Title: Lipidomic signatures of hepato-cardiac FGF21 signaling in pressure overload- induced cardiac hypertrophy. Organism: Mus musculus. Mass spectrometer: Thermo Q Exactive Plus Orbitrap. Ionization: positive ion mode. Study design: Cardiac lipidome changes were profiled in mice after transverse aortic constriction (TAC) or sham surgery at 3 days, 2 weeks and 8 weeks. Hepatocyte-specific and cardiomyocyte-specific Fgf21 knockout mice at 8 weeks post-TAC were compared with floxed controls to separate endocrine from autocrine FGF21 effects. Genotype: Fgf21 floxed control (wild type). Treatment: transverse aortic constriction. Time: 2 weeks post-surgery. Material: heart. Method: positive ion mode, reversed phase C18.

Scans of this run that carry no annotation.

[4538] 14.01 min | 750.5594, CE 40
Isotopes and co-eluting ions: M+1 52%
88.1126 (100)

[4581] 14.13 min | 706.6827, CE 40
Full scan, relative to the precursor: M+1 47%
59.0613 (100)

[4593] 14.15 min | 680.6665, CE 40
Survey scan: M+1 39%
59.0612 (100), 88.1126 (15)

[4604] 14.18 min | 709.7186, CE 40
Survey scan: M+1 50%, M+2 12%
88.1126 (100), 264.2681 (10), 604.6027 (3)

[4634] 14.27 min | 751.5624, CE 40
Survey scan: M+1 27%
88.1126 (100), 89.1159 (13), 102.1282 (3)

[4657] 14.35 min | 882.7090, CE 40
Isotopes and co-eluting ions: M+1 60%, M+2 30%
88.1127 (100), 102.1278 (58), 124.9994 (44), 141.8432 (30), 184.0734 (76), 203.1068 (35), 219.7846 (40)

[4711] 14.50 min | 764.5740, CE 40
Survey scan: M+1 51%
60.0817 (8), 88.1126 (2), 102.1281 (100)

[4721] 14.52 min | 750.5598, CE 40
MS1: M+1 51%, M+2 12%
88.1126 (100)

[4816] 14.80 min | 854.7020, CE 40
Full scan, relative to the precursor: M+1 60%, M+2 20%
60.0816 (100), 197.0808 (2)

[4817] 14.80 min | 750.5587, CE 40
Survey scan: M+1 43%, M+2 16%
88.1126 (100)

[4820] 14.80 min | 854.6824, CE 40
60.0816 (100), 197.0805 (2)

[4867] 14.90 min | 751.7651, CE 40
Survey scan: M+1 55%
88.1126 (100), 89.1157 (6), 264.2693 (2)

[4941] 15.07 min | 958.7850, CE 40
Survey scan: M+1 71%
69.0643 (27), 88.1124 (100), 94.0659 (43), 107.1211 (31), 184.0737 (35), 365.1533 (34), 408.1349 (32), 513.3193 (34), 720.3780 (36)

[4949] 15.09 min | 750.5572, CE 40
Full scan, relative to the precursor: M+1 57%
88.1126 (100)

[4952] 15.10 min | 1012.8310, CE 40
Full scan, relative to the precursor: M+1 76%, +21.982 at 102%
88.1126 (100)

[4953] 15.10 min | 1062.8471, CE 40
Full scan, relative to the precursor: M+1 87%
88.1126 (100)

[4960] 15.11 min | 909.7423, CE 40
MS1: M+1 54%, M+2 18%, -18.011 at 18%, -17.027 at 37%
67.0552 (38), 88.1126 (100), 95.0858 (42), 145.8695 (34), 390.0519 (37), 413.8164 (37), 492.7926 (40)

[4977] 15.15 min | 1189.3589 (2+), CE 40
171.6075 (10), 202.1066 (55), 211.2222 (9), 283.2624 (85), 285.1833 (11), 296.9128 (11), 299.5043 (9), 327.2812 (10), 337.2729 (12), 340.3205 (82), 341.3253 (11), 600.5021 (20), 601.5159 (35), 702.1586 (10), 982.0307 (11), 1189.3589 (100), 2022.1752 (13), 2168.6492 (15)

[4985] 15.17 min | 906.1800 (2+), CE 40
145.0493 (25), 202.1070 (50), 283.2625 (89), 284.1846 (7), 284.2660 (13), 285.1804 (8), 324.2168 (7), 340.3203 (93), 341.3235 (17), 453.8412 (8), 595.4310 (11), 595.9319 (6), 623.4983 (8), 906.1726 (100), 1106.7749 (7), 1107.7792 (7), 1389.9591 (9), 1390.9625 (9)

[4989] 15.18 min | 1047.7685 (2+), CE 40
145.0486 (9), 202.1073 (23), 283.2628 (26), 284.1871 (4), 285.1797 (4), 340.3206 (35), 341.3261 (4), 451.3125 (4), 485.2869 (4), 595.4236 (4), 623.5096 (4), 633.9716 (3), 737.0274 (5), 780.4153 (3), 1047.7611 (100), 1389.9613 (5), 1673.1060 (6), 1698.1864 (4)

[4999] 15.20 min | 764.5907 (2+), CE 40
123.1169 (30), 128.1070 (6), 145.0494 (26), 202.1070 (45), 283.2625 (91), 284.1848 (6), 284.2660 (16), 324.2156 (5), 340.3203 (100), 341.3236 (20), 366.3357 (5), 453.8416 (17), 454.3429 (10), 623.4988 (9), 764.5900 (97), 823.5961 (8), 1106.7781 (14), 1107.7817 (13)

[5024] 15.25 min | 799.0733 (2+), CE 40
124.9996 (20), 144.0652 (28), 145.0489 (25), 149.5185 (14), 166.0616 (22), 184.0730 (100), 202.1068 (42), 283.2620 (39), 312.2537 (39), 328.4566 (17), 340.3212 (43), 424.8216 (54), 541.0946 (15), 623.5042 (24), 651.5348 (35), 872.1563 (17), 946.6099 (22), 1408.3766 (20)

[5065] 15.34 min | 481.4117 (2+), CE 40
67.0550 (3), 71.0863 (2), 79.0548 (2), 81.0705 (20), 84.0813 (11), 95.0859 (5), 102.0917 (35), 123.1169 (21), 128.1067 (2), 283.2625 (53), 284.2657 (3), 340.3202 (44), 341.3235 (4), 353.2907 (4), 366.3370 (2), 481.4112 (100), 540.4246 (13), 679.5601 (4)

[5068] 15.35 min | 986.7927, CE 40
88.1125 (100), 102.1282 (74), 161.1300 (33), 166.1678 (34), 189.2434 (32), 840.7889 (47)

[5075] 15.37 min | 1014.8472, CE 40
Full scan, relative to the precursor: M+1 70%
71.0862 (3), 88.1126 (100)

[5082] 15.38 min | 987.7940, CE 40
88.1125 (100), 185.0257 (43), 213.2162 (43), 266.8831 (46), 309.6996 (47), 461.3040 (49)

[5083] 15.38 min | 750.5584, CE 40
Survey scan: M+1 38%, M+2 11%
88.1126 (100)

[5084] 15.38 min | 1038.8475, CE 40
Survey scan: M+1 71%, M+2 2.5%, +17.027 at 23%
88.1126 (100)

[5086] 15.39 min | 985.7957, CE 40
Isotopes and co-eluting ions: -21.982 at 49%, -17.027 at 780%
69.9127 (66), 81.0706 (85), 91.0552 (75), 141.1723 (69), 439.7467 (100), 500.1618 (81), 510.9137 (76), 535.5261 (72), 568.0503 (84)

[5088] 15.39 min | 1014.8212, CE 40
71.0862 (3), 88.1126 (100)

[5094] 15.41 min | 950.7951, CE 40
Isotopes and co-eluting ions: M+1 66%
71.0863 (6), 74.0971 (5), 88.0762 (4), 88.1126 (100)

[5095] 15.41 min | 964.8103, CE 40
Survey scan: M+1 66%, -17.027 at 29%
85.1017 (30), 88.1126 (27), 102.1281 (100)

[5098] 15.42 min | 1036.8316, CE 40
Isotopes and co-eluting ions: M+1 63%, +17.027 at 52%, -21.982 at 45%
88.1126 (100), 102.1282 (60), 320.1762 (65), 659.1337 (61), 780.1393 (61)

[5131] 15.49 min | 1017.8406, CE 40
88.1126 (100), 89.1158 (9), 102.1280 (3)

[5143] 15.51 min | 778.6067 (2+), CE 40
116.1435 (7), 123.1169 (10), 128.1071 (2), 145.0493 (9), 202.1071 (17), 283.2625 (18), 284.1855 (3), 311.2939 (17), 324.2166 (2), 340.3202 (19), 341.3234 (2), 368.3515 (19), 453.8412 (3), 467.8583 (4), 778.6048 (100), 823.5974 (2), 1106.7803 (3), 1134.8124 (3)

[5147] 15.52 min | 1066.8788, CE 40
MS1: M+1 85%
88.1126 (100)

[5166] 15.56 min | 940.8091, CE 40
88.1126 (100)

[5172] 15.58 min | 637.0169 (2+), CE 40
95.0860 (4), 102.0917 (32), 123.1169 (13), 128.1070 (3), 145.0493 (7), 202.1070 (12), 283.2625 (21), 284.1851 (2), 311.2937 (19), 312.2975 (2), 340.3203 (25), 341.3241 (2), 368.3514 (23), 369.3551 (2), 637.0170 (100), 823.6006 (7), 851.6307 (7), 852.6373 (1)

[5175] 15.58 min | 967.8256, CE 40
88.1126 (100), 89.1158 (9)

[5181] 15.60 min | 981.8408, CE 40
85.1018 (18), 102.1281 (100), 103.1313 (11)

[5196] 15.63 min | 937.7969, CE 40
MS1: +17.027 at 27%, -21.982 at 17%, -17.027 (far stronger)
67.0550 (100), 81.0705 (69), 88.1126 (61), 95.0859 (53), 111.9295 (28), 121.9103 (28), 178.9105 (26), 219.8149 (27), 235.7772 (32), 244.0033 (30), 416.2454 (35), 588.6694 (38), 636.5084 (32), 805.3115 (32), 916.0767 (35)

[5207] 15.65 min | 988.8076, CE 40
75.8943 (28), 88.1127 (100), 95.0856 (34), 102.1279 (42), 178.8310 (34), 576.8597 (33), 785.3613 (32)

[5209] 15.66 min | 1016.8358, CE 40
71.0863 (2), 88.1126 (100)

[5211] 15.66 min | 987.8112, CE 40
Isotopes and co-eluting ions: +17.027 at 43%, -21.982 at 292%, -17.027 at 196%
79.0549 (40), 81.0705 (100), 91.0546 (64), 93.0707 (44), 102.1280 (77), 105.0703 (52), 107.0173 (34), 115.9953 (34), 217.2307 (40), 277.2791 (35), 598.8045 (40), 675.3603 (45), 705.6664 (41)

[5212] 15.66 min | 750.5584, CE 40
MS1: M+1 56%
88.1126 (100)

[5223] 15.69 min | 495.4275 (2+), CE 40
71.0862 (2), 79.0549 (2), 81.0705 (20), 84.0813 (11), 95.0860 (5), 102.0917 (32), 123.1169 (19), 128.1070 (2), 283.2625 (25), 311.2936 (24), 312.2957 (2), 340.3202 (23), 368.3515 (20), 369.3545 (2), 495.4268 (100), 540.4244 (6), 568.4554 (6), 707.5950 (2)

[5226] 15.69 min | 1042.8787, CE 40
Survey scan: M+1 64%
88.1126 (100), 184.0731 (4)

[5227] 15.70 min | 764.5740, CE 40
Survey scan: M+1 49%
60.0816 (9), 88.1126 (2), 102.1280 (100)

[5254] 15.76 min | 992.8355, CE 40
88.1126 (100)

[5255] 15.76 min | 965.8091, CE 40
74.0972 (100), 88.1125 (60), 95.0854 (33), 180.9935 (33), 695.6196 (42)

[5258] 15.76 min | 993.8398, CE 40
71.0862 (3), 88.1126 (100), 89.1158 (8), 102.1281 (2)

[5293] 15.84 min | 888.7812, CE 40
67.0549 (80), 74.0969 (97), 119.9590 (76), 123.1166 (86), 162.9262 (87), 181.0613 (79), 184.0731 (99), 239.1871 (77), 335.8726 (85), 377.7155 (100), 400.3655 (75)

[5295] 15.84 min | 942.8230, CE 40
88.1126 (100)

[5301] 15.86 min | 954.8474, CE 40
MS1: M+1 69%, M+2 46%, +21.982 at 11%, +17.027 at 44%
74.0971 (100)

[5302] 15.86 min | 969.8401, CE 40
88.1126 (100), 89.1158 (9)

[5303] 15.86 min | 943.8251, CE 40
88.1126 (100), 89.1159 (8)

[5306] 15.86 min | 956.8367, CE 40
74.0971 (10), 85.1017 (17), 102.1281 (100)

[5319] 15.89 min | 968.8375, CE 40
88.1126 (100)

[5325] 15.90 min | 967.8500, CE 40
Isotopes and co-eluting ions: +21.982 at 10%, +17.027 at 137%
88.1126 (100), 89.1158 (8)

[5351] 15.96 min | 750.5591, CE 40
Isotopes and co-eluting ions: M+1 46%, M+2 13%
88.1126 (100)
